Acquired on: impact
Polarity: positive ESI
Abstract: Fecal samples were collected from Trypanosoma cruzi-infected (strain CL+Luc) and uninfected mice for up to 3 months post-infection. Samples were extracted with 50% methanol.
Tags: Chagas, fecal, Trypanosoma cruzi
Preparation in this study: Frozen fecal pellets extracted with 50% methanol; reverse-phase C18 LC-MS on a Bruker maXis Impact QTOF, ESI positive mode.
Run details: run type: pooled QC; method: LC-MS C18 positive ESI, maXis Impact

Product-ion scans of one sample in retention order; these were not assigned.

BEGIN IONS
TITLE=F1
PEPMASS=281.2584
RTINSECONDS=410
95.0900 100
81.0746 76
109.1055 59
133.1056 49
135.1203 44
83.0903 42
97.1056 41
147.1201 40
107.0894 40
93.0742 38
END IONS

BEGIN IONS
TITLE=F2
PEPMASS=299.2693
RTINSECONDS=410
95.0901 100
81.0744 57
109.1055 52
83.0905 49
121.1048 47
93.0747 42
133.1050 42
107.0898 42
147.1206 40
135.1208 39
END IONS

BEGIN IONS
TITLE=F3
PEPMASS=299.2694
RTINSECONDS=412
95.0900 100
81.0750 75
133.1058 61
109.1057 58
121.1047 50
83.0902 42
147.1206 42
149.1360 41
107.0898 39
97.1062 38
END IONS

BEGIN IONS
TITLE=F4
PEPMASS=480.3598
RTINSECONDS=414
165.0950 100
184.0768 69
104.1108 59
125.0045 31
240.1027 21
205.1254 19
86.1005 18
181.0302 17
425.3499 16
137.1354 13
END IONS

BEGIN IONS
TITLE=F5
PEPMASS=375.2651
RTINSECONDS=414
151.0791 100
191.1104 35
177.0964 12
163.0782 12
152.0841 11
123.0479 11
205.1265 9
149.0632 8
189.0930 7
203.1087 7
END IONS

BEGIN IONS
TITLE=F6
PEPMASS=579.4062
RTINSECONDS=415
367.3385 100
385.3488 57
141.0225 48
368.3424 31
241.1983 24
255.2138 18
386.3511 17
259.2093 16
159.0325 11
161.1355 11
END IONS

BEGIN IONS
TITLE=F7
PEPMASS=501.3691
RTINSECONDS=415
499.3783 100
499.3000 15
439.3309 10
498.3628 10
477.2596 9
419.2237 8
355.2231 8
350.2398 7
341.2441 7
193.1230 7
END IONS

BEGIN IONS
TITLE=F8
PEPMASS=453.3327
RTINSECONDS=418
115.0418 100
361.2746 29
165.0932 21
123.0445 15
137.0622 12
END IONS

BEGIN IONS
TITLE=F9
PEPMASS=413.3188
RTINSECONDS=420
137.0635 100
177.0949 66
191.1105 35
163.0780 22
109.1056 15
161.1380 13
119.0917 12
135.1235 12
95.0880 11
133.1059 10
END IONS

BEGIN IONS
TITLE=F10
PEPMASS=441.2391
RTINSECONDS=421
149.1012 100
165.0943 84
189.1307 68
337.2068 41
144.0849 34
135.1205 29
151.0774 28
175.1155 27
355.2158 26
121.1058 24
END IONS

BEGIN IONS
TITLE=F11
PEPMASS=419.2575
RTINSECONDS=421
197.0846 100
198.0879 16
123.1217 12
219.1060 11
159.1212 11
205.0908 10
109.1056 10
237.1147 10
151.0813 9
235.1017 9
END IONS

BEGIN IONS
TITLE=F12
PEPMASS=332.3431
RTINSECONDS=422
240.2723 100
91.0591 69
241.2764 16
92.0608 3
END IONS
